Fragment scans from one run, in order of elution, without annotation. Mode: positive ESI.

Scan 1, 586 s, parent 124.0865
124.0865 100
117.0776 6

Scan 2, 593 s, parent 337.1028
337.1057 100
195.0856 5
255.1727 4
335.1783 4
335.2282 4
330.0344 4
190.8998 3
319.1632 3
133.9881 3
268.9601 3
335.0715 3
319.2415 2

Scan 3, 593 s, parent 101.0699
101.0707 100
100.0904 13

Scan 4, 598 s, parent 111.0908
111.0923 100
100.9570 9

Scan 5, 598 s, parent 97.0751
97.0755 100
97.0103 19
96.7535 14
97.2714 11

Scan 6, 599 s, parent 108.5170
98.0125 100
89.9507 55
88.0270 40
89.0088 32
96.0067 32
87.0079 28
100.0160 28
107.0102 26
98.9600 18

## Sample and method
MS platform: maXis
Run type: blank
Method: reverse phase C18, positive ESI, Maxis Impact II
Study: Lululemon clothes study
